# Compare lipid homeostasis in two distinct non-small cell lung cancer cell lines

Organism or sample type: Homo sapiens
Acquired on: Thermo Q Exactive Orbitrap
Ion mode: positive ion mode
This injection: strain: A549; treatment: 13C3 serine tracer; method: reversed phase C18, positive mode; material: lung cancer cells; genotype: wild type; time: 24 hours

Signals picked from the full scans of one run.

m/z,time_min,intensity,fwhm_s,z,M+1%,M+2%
772.273,14.33,6.7e5,6,1,69,63
953.598,14.33,5.8e5,12,-,-,-
860.697,14.33,4.9e5,8,-,-,-
866.660,14.33,4.6e5,7,-,-,-
861.703,14.33,4.4e5,5,-,-,-
874.749,14.33,4.4e5,6,1,69,86
823.714,14.33,4.4e5,5,-,-,-
878.661,14.33,4.2e5,12,-,-,-
935.649,14.33,3.4e5,9,-,-,-
822.635,14.33,3.2e5,11,-,-,-
832.621,14.33,2.7e5,7,1,63,-
981.618,14.33,2.6e5,10,-,-,-
758.568,14.33,2.5e5,25,-,-,-
493.428,14.33,2.3e5,50,-,-,-
665.595,14.33,2.2e5,23,-,-,-
603.488,14.33,1.9e5,41,-,-,-
668.655,14.33,1.9e5,3,-,-,-
452.870,14.33,1.8e5,19,-,-,-
853.654,14.34,2.1e6,7,1,60,93
947.911,14.34,1.9e6,5,1,68,26
894.694,14.34,1.5e6,15,1,50,-
897.144,14.34,6.3e5,6,1,83,-
1001.688,14.34,5.1e5,9,1,57,84
1013.560,14.34,4.1e5,12,1,67,69
591.534,14.34,4.1e5,10,-,-,-
806.605,14.34,3.9e5,13,1,66,-
877.662,14.34,3.7e5,11,-,-,-
977.643,14.34,3.5e5,8,1,62,102
910.151,14.34,3.0e5,9,-,-,-
627.575,14.34,3.0e5,10,-,-,-
1305.995,14.34,2.9e5,4,-,-,-
859.663,14.34,2.6e5,9,-,-,-
529.429,14.34,2.6e5,37,-,-,-
847.717,14.34,2.6e5,7,-,-,-
905.669,14.34,2.4e5,5,-,-,-
1040.579,14.34,2.4e5,13,-,-,-
706.632,14.34,2.1e5,6,-,-,-
745.676,14.34,1.9e5,17,-,-,-
662.644,14.34,1.9e5,9,-,-,-
839.186,14.36,1.6e6,5,1,55,-
922.656,14.36,1.6e6,9,1,62,99
838.183,14.36,1.1e6,6,-,-,-
955.603,14.36,9.7e5,10,1,55,47
427.327,14.36,8.9e5,6,2,42,-
1246.031,14.36,6.9e5,5,2,85,-
428.330,14.36,6.5e5,6,-,-,-
1654.381,14.36,6.0e5,3,1,56,-
916.678,14.36,5.6e5,13,1,50,-
867.662,14.36,5.1e5,7,2,114,-
684.649,14.36,5.1e5,5,-,-,-
834.637,14.36,4.3e5,5,-,-,-
826.666,14.36,4.3e5,11,1,50,-
1275.011,14.36,3.4e5,4,2,137,-
925.620,14.36,3.4e5,5,2,79,-
913.668,14.36,3.2e5,7,-,-,-
982.620,14.36,3.2e5,10,-,-,-
869.167,14.36,3.1e5,5,-,-,-
939.131,14.36,3.0e5,6,2,109,-
1012.558,14.36,2.5e5,10,-,-,-
846.713,14.36,2.3e5,5,-,-,-
1303.989,14.36,2.2e5,4,-,-,-
740.675,14.36,2.0e5,18,-,-,-
784.621,14.37,1.1e6,13,1,49,-
813.690,14.37,7.1e5,28,-,-,-
824.651,14.37,6.8e5,9,1,61,-
954.601,14.37,5.8e5,10,-,-,-
896.142,14.37,4.7e5,6,-,-,-
1179.797,14.37,4.0e5,7,1,61,104
980.617,14.37,3.1e5,9,-,-,-
968.109,14.37,2.3e5,7,1,83,-
329.005,14.37,1.9e5,156,-,-,-
989.862,14.38,2.0e6,7,1,70,29
1040.970,14.38,7.4e5,6,1,87,-
910.654,14.38,3.2e5,7,2,98,-
640.597,14.38,2.7e5,26,-,-,-
256.263,14.38,2.6e5,117,-,-,-
909.651,14.38,2.5e5,8,-,-,-
575.501,14.38,2.1e5,5,-,-,-
333.334,14.38,2.0e5,134,-,-,-
1026.929,14.40,8.9e5,6,1,65,-
634.613,14.40,5.0e5,6,1,60,-
636.620,14.40,5.0e5,6,1,61,-
676.613,14.40,3.0e5,7,-,-,-
879.665,14.40,3.0e5,13,1,77,-
331.248,14.40,2.8e5,56,-,-,-
874.664,14.40,2.4e5,7,-,-,-
851.697,14.40,2.4e5,6,-,-,-
1011.557,14.40,2.3e5,12,-,-,-
826.702,14.41,6.7e5,6,-,-,-
830.604,14.41,5.4e5,6,1,48,-
674.605,14.41,2.6e5,3,-,-,-
896.699,14.41,2.2e5,19,-,-,-
814.549,14.41,1.8e5,51,-,-,-
808.622,14.43,1.4e6,7,1,51,-
825.692,14.43,6.4e5,15,-,-,-
824.695,14.43,5.9e5,7,-,-,-
714.602,14.43,3.4e5,4,-,-,-
458.391,14.43,1.9e5,144,-,-,-
662.575,14.43,1.8e5,4,-,-,-
646.602,14.44,2.0e6,6,1,51,9
